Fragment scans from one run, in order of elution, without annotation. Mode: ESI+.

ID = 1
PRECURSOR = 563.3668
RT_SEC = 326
peak_mz  Relative
107.962  3303
127.007  3210
189.030  3120
203.102  3486
253.071  3853
298.220  4404
308.159  4128
314.205  3120
326.114  3669
364.225  3120
405.279  3579
440.367  3853
444.784  3394
445.780  3303
452.008  4495
549.349  3210
561.402  3394
563.371  10000

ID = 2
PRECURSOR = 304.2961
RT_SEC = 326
peak_mz  Relative
85.988  2222
91.054  9443
91.076  1852
93.998  2084
110.974  1898
111.074  2130
126.130  2546
131.084  2222
189.087  1945
212.234  10000
219.239  1945
225.056  2130
242.872  2222
244.189  1759
268.915  2407
272.235  2222
292.916  1898
304.293  4307

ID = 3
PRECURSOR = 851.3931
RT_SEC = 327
peak_mz  Relative
161.019  3333
167.009  4309
198.990  3577
221.150  2927
260.885  3333
303.130  3008
324.761  2927
359.232  2927
370.965  2847
396.892  3416
437.190  10000
438.199  3008
617.923  3088
660.755  3171
698.696  5205
703.069  3901
765.772  4390
808.003  3984

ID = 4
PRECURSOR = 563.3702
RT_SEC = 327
peak_mz  Relative
111.043  4111
154.096  2991
162.936  4392
231.077  2991
250.314  3552
265.895  4861
287.133  3738
296.864  3457
313.243  4299
326.812  3083
340.845  2991
371.137  3457
398.845  4392
430.189  4111
431.304  4019
441.069  3083
441.253  3179
563.371  10000

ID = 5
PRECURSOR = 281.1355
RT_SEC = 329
peak_mz  Relative
103.054  2673
105.067  4209
112.991  1534
123.000  2030
133.065  10000
134.065  1881
150.024  2426
152.040  1931
160.882  1534
177.088  2129
182.086  2524
186.042  1881
203.866  1534
210.120  1732
211.134  2228
214.015  1633
263.909  2129
267.137  2129

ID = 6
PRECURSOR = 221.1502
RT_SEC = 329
peak_mz  Relative
101.951  5762
111.009  4238
115.053  4021
121.061  7827
121.102  5977
122.070  4890
123.042  10000
134.105  4890
135.076  6411
137.055  5327
148.112  4238
149.919  6958
151.023  5327
151.117  4565
152.072  5542
156.975  4673
170.086  4890
179.109  4238

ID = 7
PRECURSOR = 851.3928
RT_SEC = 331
peak_mz  Relative
151.072  3035
265.051  3572
302.206  3215
305.916  3660
319.947  4375
354.269  3660
424.683  3394
437.192  10000
438.187  5625
459.969  3840
564.898  3840
583.975  4106
639.053  3660
648.842  3572
680.314  3303
693.386  3215
701.998  3394
808.005  5981

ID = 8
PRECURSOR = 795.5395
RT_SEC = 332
peak_mz  Relative
275.172  1501
323.153  3003
324.158  1423
377.158  1462
406.293  1581
424.137  1621
433.216  1501
454.173  1699
465.192  1581
524.063  1740
573.279  1858
592.704  1621
602.987  1423
604.205  1423
604.400  1621
614.064  4546
631.903  1542
795.542  10000

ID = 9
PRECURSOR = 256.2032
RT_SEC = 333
peak_mz  Relative
49.992  1582
111.970  1313
156.057  1433
156.080  2478
158.089  1343
160.106  1731
170.092  4299
171.103  8955
172.101  2299
179.085  1493
182.977  1373
184.110  3940
198.135  1970
211.252  1731
234.213  1671
242.147  1462
248.127  1522
256.204  10000

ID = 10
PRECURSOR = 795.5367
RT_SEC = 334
peak_mz  Relative
149.026  5215
174.910  4363
189.011  5850
192.941  4893
193.010  4575
221.991  5215
243.114  4043
250.173  4575
401.948  4363
451.708  5747
465.896  4148
485.776  5317
564.350  4043
657.316  4043
685.433  3936
692.292  4255
725.995  4363
795.538  10000

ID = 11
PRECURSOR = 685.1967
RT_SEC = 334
peak_mz  Relative
108.872  923
110.047  989
228.154  1143
242.088  901
277.853  923
298.034  3318
339.064  1099
341.077  1230
353.149  1406
354.096  10000
355.098  2703
356.094  3560
357.119  1033
372.096  1011
374.122  923
384.027  1033
437.187  1099
517.038  879

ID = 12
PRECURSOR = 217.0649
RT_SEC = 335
peak_mz  Relative
96.002  2324
100.855  1974
105.031  3027
107.124  1798
109.013  1886
111.022  1096
123.994  2280
125.993  1360
129.983  1536
139.021  10000
140.019  1886
141.026  1272
156.104  1974
172.102  2106
184.025  1360
186.124  1536
187.018  1404
187.114  1798

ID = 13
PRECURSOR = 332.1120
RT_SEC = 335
peak_mz  Relative
77.981  3999
116.931  4546
123.044  4727
123.114  5273
128.005  4182
133.097  4819
137.930  4363
144.042  4092
154.014  10000
156.012  6362
167.029  3999
176.109  4456
214.129  4636
231.010  4272
246.032  4092
248.051  4456
250.065  3999
290.119  4727

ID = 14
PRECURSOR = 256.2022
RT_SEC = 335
peak_mz  Relative
113.032  3398
129.977  2026
135.035  1699
156.078  2744
157.089  2288
167.091  2026
171.102  10000
182.947  3857
184.111  7061
190.101  2744
209.123  2222
211.128  2942
212.139  2091
229.160  2876
234.960  3137
240.174  3005
244.096  2615
256.201  4771

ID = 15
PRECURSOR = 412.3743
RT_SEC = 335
peak_mz  Relative
56.084  4783
105.070  3914
109.101  5044
119.017  3999
123.114  4871
124.081  3914
133.063  10000
136.990  4087
140.150  5132
202.109  7480
256.229  3999
272.255  4175
284.133  4434
288.920  3826
313.292  3826
330.000  3826
340.322  3999
351.865  3999

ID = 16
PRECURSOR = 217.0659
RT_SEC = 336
peak_mz  Relative
54.927  414
56.902  387
91.898  571
94.996  433
96.003  764
97.009  396
105.034  3123
106.035  792
106.939  359
110.020  396
120.995  488
123.997  2568
139.020  10000
140.022  1556
141.010  405
141.026  801
169.964  405
174.105  359

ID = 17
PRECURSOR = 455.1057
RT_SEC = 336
peak_mz  Relative
119.905  2322
131.068  2559
139.024  2202
139.109  2322
174.071  2142
219.059  2917
228.160  2024
232.134  2678
239.046  10000
240.055  5298
259.979  2739
277.157  2202
292.895  3333
298.072  1964
332.896  2024
345.228  2440
356.856  2917
373.041  2202

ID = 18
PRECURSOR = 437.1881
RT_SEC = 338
peak_mz  Relative
95.875  4365
99.040  3174
101.057  3096
106.068  3809
107.083  8096
127.886  3096
135.079  3650
172.115  4443
190.947  3491
203.113  3015
234.841  2937
283.308  3572
340.312  3572
363.378  3096
369.696  3015
374.923  3015
378.896  4285
437.192  10000

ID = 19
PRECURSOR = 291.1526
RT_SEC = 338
peak_mz  Relative
117.068  1854
133.069  2048
145.066  2000
147.041  2439
162.074  1805
175.107  2292
189.090  2585
190.118  2048
191.110  2439
193.118  1902
199.142  2781
201.164  2488
203.102  2097
219.137  4634
233.157  4438
249.185  10000
250.175  1902
261.766  1902

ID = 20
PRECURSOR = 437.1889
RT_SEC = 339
peak_mz  Relative
100.989  2046
107.081  2046
123.114  3181
133.064  2410
135.105  2046
144.936  2091
213.143  2136
228.976  2410
231.128  2410
289.055  2363
291.082  2681
338.933  2273
343.123  2410
346.872  2091
350.894  2546
407.192  2136
409.086  2091
437.190  10000

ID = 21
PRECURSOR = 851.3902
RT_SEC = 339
peak_mz  Relative
63.895  3301
129.990  3787
153.992  3398
195.031  3689
250.090  5049
315.144  3496
336.124  3591
339.929  5049
387.169  3398
396.947  3398
437.193  10000
438.206  5244
621.906  4370
636.962  3496
643.393  3979
690.689  4272
700.790  4077
807.982  3496

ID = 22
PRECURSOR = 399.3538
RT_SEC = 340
peak_mz  Relative
91.055  3958
130.153  4028
133.067  3813
133.127  2949
161.130  3311
182.971  3740
182.990  3167
187.111  2805
205.047  4102
261.106  2949
296.120  2661
296.292  10000
300.278  4749
315.880  3669
331.216  2590
337.878  3093
340.856  2517
373.129  3022

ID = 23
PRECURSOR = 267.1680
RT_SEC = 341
peak_mz  Relative
56.946  1366
94.059  810
98.862  1552
98.984  10000
100.989  741
105.066  926
116.980  648
127.005  1227
135.063  1065
136.932  903
174.883  1459
175.073  1111
197.113  764
206.189  995
223.128  880
239.839  926
240.169  926

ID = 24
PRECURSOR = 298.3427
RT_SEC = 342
peak_mz  Relative
140.988  2881
141.911  4080
144.994  5762
147.000  3440
149.905  2720
158.185  2881
180.917  3521
182.847  3120
185.123  3440
198.017  3679
199.842  3279
212.194  3840
238.921  4241
247.062  2881
254.193  2800
256.066  2959
263.040  3040
298.346  10000

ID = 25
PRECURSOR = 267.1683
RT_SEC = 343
peak_mz  Relative
92.055  2362
98.983  10000
123.046  1558
127.010  2512
149.073  2010
157.020  2111
170.089  2462
176.085  2161
190.115  2312
192.850  1709
196.114  1759
199.147  1407
214.992  2712
241.080  2362

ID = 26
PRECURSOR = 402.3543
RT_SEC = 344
peak_mz  Relative
117.983  1857
160.092  2620
172.078  2428
178.997  2524
192.071  2856
210.978  2047
243.198  2238
260.049  2000
283.261  10000
283.298  2524
284.266  3523
285.271  2142
289.153  2285
296.133  2142
314.872  2620
315.219  2238
323.152  2047
329.137  1904

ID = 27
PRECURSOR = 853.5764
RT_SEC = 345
peak_mz  Relative
230.929  4297
243.118  3140
248.093  3223
289.103  4214
301.221  3306
353.962  3223
359.953  3718
420.101  3057
484.803  4712
576.166  5039
626.746  3306
658.910  3306
675.985  3472
686.360  3306
694.000  2976
777.643  4214
851.467  4792
853.579  10000

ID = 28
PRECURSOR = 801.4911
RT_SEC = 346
peak_mz  Relative
133.983  1976
228.148  2094
241.912  3198
277.176  2849
300.890  2617
365.929  2094
379.881  2732
398.464  1976
458.920  1976
528.831  2094
539.794  1802
589.916  1919
591.948  1976
595.819  2908
626.860  2617
637.806  2151
682.871  2209
801.492  10000

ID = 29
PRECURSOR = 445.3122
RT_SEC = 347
peak_mz  Relative
113.020  4517
123.121  4946
131.084  10000
140.915  4302
141.071  5483
155.081  4409
156.092  5806
165.072  4517
165.203  5698
168.924  4839
219.955  5161
227.105  4946
239.115  4839
245.112  8066
246.126  5591
345.269  5806
363.299  5269
445.309  6235

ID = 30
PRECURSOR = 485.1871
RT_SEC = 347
peak_mz  Relative
113.023  4939
123.112  3457
131.085  8086
132.070  3457
159.078  2964
165.074  2839
166.074  2964
183.079  3086
184.083  3333
202.102  3025
241.084  4568
245.114  10000
253.904  2900
256.843  2839
265.129  3210
267.104  5801
325.974  3086
485.183  7715

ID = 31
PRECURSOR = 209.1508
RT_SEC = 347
peak_mz  Relative
58.080  4092
98.003  4092
109.084  5547
119.065  3728
119.080  7090
123.037  4363
127.996  5908
131.043  3909
137.062  3909
137.135  5361
151.111  3364
160.091  3818
179.106  10000
180.105  4546
191.077  3545
193.129  4092
194.126  9365
209.152  6362

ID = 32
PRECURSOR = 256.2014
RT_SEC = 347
peak_mz  Relative
89.038  1522
152.163  1626
155.065  1558
157.088  1661
158.092  2041
168.083  1696
170.095  2214
171.102  7993
172.108  6021
179.064  1730
184.110  3459
185.009  1626
185.112  2284
209.010  1488
211.134  1869
212.140  1730
254.193  1592
256.203  10000

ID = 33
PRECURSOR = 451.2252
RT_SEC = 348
peak_mz  Relative
120.973  7356
183.076  8111
238.076  7172
242.082  6983
245.126  8111
248.899  8678
265.833  10000
276.111  8300
300.924  8489
309.026  6228
315.028  6983
322.973  6794
333.866  6794
358.105  5661
369.995  6605
425.458  6794
433.075  8678
439.991  7545

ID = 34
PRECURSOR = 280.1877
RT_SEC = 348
peak_mz  Relative
101.947  3491
108.080  3650
135.084  3572
137.107  3967
148.078  3809
150.087  6748
152.114  7300
172.000  3572
185.053  3491
191.137  3809
194.063  5557
195.088  6904
206.129  4365
210.931  4602
224.127  10000
224.856  4285
248.143  3572
252.166  4048

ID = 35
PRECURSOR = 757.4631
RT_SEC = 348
peak_mz  Relative
119.080  1215
156.069  1389
197.024  1354
243.114  1389
385.265  1597
409.867  1528
451.539  1493
461.759  1493
463.262  2014
485.202  1459
494.913  1805
576.716  1320
578.069  1423
606.511  1562
641.012  1805
707.747  1320
754.489  1528
757.472  10000

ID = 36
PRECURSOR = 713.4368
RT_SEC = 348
peak_mz  Relative
98.979  1129
128.951  1129
192.944  1175
200.112  1014
215.087  1014
260.098  1106
261.116  1175
272.169  1106
273.122  1106
374.288  1175
379.237  1037
410.932  1129
461.212  1060
485.245  1014
495.307  1245
511.760  1129
529.037  1106
713.443  10000

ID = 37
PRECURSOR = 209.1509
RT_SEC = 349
peak_mz  Relative
70.934  3889
96.089  3472
104.060  3057
109.059  3125
119.093  3682
123.110  3193
136.011  3125
136.085  3750
146.098  3193
151.112  3403
153.092  3403
153.114  3264
155.054  3403
157.952  3125
165.126  3125
169.117  3542
179.107  10000
209.151  5347

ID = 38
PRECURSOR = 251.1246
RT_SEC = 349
peak_mz  Relative
90.028  2644
98.979  3447
105.069  5229
110.055  1897
115.055  2012
123.975  3047
132.996  2012
133.063  10000
134.066  3047
137.141  2585
145.090  2700
149.905  2012
169.915  2759
175.031  1954
191.944  3909
209.146  2471
211.044  2012
217.069  2413

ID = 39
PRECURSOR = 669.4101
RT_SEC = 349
peak_mz  Relative
183.877  746
199.094  746
202.912  903
216.908  798
243.118  1042
258.130  695
259.123  677
261.132  868
287.155  833
338.827  903
354.907  695
391.139  695
407.167  1233
407.181  1180
416.263  903
594.751  868
605.389  695
669.411  10000

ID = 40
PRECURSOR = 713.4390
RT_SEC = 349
peak_mz  Relative
211.047  2598
272.856  2317
281.869  2542
297.196  2542
357.186  2485
358.105  2034
374.026  2769
378.234  2317
407.179  5029
408.184  2429
425.988  2034
489.948  2542
499.778  2203
516.802  3784
539.739  2147
630.948  2881
671.306  2825
713.438  10000

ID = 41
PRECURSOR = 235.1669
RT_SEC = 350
peak_mz  Relative
62.997  1541
76.981  1262
107.047  1995
115.054  2349
128.059  1237
130.072  1389
134.072  1919
135.082  2299
147.079  1262
163.073  1338
175.067  1515
178.998  1364
179.107  10000
180.113  2299
201.924  1212
205.135  1313
219.132  1187
235.169  7700

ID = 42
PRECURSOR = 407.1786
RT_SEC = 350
peak_mz  Relative
108.037  4685
121.100  5137
133.060  3784
191.099  4233
214.925  4324
216.067  4143
241.117  3694
247.094  4143
265.029  4685
267.061  4055
285.880  3784
287.177  5674
293.124  4143
319.125  3784
321.144  4414
323.224  4055
333.081  3784
407.183  10000

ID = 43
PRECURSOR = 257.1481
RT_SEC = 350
peak_mz  Relative
78.060  4768
109.099  6745
115.055  5700
133.086  4188
140.896  5232
140.920  4885
155.004  6050
157.023  4885
159.098  5585
170.099  4768
171.101  10000
172.110  9420
185.121  5465
193.924  7325
209.117  5350
212.966  4653
218.968  4653
244.093  4768

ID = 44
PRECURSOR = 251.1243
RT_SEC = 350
peak_mz  Relative
95.087  2742
98.977  4443
103.056  3259
105.069  10000
107.085  3110
128.068  3555
133.062  7109
137.064  3333
139.003  3777
159.077  3259
172.081  2815
176.998  4075
181.040  2444
182.097  2222
189.169  2520
193.115  3259
194.115  1260
210.120  3333

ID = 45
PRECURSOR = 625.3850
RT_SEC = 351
peak_mz  Relative
96.922  692
152.915  793
185.107  793
242.150  843
273.136  894
317.155  809
320.977  776
375.207  928
384.859  860
391.167  725
393.051  826
407.160  708
407.185  742
408.188  1450
409.187  877
439.966  708
490.411  944
625.390  10000

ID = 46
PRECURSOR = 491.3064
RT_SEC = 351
peak_mz  Relative
111.120  1361
112.079  1243
119.087  1479
121.082  1213
157.093  1213
163.949  1538
195.997  1656
203.108  1509
235.169  1450
249.169  1390
254.152  1627
257.151  10000
258.159  1538
275.161  1746
276.162  1864
387.238  1361
404.187  1509
489.297  1243

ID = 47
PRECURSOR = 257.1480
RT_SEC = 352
peak_mz  Relative
121.102  2856
130.982  2017
169.081  3530
171.104  10000
172.112  3530
187.106  3865
194.907  4285
196.109  1093
199.128  4453
211.122  2269
213.126  2688
213.146  4033
224.096  3193
239.115  4453
240.138  3025

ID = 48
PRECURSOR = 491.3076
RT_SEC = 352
peak_mz  Relative
97.916  4297
139.078  3926
159.108  3186
179.096  4370
220.937  3926
239.069  3408
257.154  10000
259.117  3110
271.166  3630
273.136  3630
275.143  3110
288.166  4370
303.793  3853
306.227  4075
314.100  3186
355.083  3853
461.127  3333
489.319  3630

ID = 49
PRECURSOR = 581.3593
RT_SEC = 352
peak_mz  Relative
135.082  1444
183.098  1444
188.068  1181
199.089  2126
216.103  1234
232.108  1287
235.167  1417
258.963  1417
271.141  1207
287.241  1129
336.705  1155
376.197  1234
379.226  1549
423.859  1207
481.915  1549
497.724  1181
543.232  1837
581.366  10000

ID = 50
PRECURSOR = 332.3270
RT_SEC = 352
peak_mz  Relative
51.938  1392
91.052  2847
102.086  1359
136.113  1586
141.021  1489
156.015  1359
160.083  1521
173.903  1521
182.108  1554
197.122  1619
197.894  1521
198.858  1423
224.779  1586
240.268  10000
241.268  1294
318.134  1359
330.308  1489
332.326  2330

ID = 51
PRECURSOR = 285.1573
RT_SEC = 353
peak_mz  Relative
44.949  2876
95.043  3792
109.930  3594
119.086  3137
121.150  3005
135.121  4182
141.012  4509
147.118  2810
173.035  10000
174.037  3005
178.830  2876
185.120  6665
186.121  2810
197.016  2942
198.129  4119
229.099  4443
241.175  2942
242.185  2876

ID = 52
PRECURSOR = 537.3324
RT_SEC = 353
peak_mz  Relative
107.880  1285
127.113  1215
156.069  1121
217.034  981
219.938  1075
260.965  1238
268.035  1098
277.174  1052
295.196  1238
307.143  1753
310.168  1191
318.993  1098
337.092  1028
387.131  1355
447.025  981
455.778  1098
463.185  1028
537.339  10000

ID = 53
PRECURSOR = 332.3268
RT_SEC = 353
peak_mz  Relative
91.053  2500
107.048  2445
109.064  3914
110.011  2935
115.040  2717
121.061  2610
122.035  2881
127.013  6792
130.076  2771
149.096  5435
169.006  2500
187.012  4946
199.024  2771
219.043  7988
220.044  4619
240.266  10000
287.160  3044
332.329  3696

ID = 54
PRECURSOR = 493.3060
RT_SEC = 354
peak_mz  Relative
48.075  5555
127.037  5434
139.141  4940
142.061  6049
155.069  5681
156.074  5434
159.115  5063
182.968  5063
232.091  6176
243.121  10000
251.067  5187
274.928  8027
282.913  5555
330.145  5555
338.285  7407
368.377  5434
416.365  6544
428.770  5802

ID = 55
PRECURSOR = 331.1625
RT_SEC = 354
peak_mz  Relative
91.053  1727
93.029  1561
99.068  1860
109.064  3821
121.064  2856
121.100  1594
127.014  3621
149.096  7012
171.989  1794
185.993  1528
187.014  2856
190.898  1594
196.067  1462
196.122  1628
219.038  10000
243.074  1760
275.103  1727
329.220  1628

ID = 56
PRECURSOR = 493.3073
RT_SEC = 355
peak_mz  Relative
171.064  1877
228.951  2159
244.245  1549
249.034  1549
249.945  1925
256.920  2159
257.003  1597
259.116  1503
281.144  1877
314.339  2488
335.213  1737
354.153  2019
355.863  1877
369.019  2534
372.146  1549
386.907  1643
458.037  1783
493.312  10000

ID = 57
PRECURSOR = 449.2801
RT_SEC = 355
peak_mz  Relative
97.101  1218
107.085  1100
110.862  1054
133.067  1100
156.074  1100
199.091  1054
214.922  1030
222.130  1335
263.098  1030
272.823  1054
288.690  1218
298.109  1359
337.151  1030
344.193  1054
354.206  1194
392.226  1405
415.483  1100
449.285  10000

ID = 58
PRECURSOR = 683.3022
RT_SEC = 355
peak_mz  Relative
133.982  2961
210.951  3157
223.920  3093
242.916  3157
307.907  2830
313.997  2698
341.249  2830
353.140  10000
358.172  3552
385.190  2698
400.189  2896
407.164  3223
431.254  3223
443.132  2698
458.092  2764
540.714  2896
680.454  3223
681.438  3684

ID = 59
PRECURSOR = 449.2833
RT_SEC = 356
peak_mz  Relative
141.992  7084
148.112  6945
188.956  7084
214.158  4725
241.188  6253
251.948  5974
272.067  6531
295.199  8616
309.201  5000
311.298  6945
322.001  10000
323.227  5000
325.259  5418
344.803  6810
360.104  5000
389.252  5557
405.170  5835
419.192  8337

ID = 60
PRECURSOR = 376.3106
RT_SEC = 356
peak_mz  Relative
102.091  4443
107.977  4048
120.881  3650
123.115  10000
176.987  4048
192.137  4683
197.950  3967
202.100  6826
222.896  4207
224.200  5161
224.937  3413
235.124  3889
243.092  4285
260.123  3730
298.763  4683
311.296  5796
312.295  6665
368.352  6587

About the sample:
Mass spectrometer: maXis
Run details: run type: standard; extract: methanol; dose: 10 µM
Study: NIH Pharmacologically Active Library
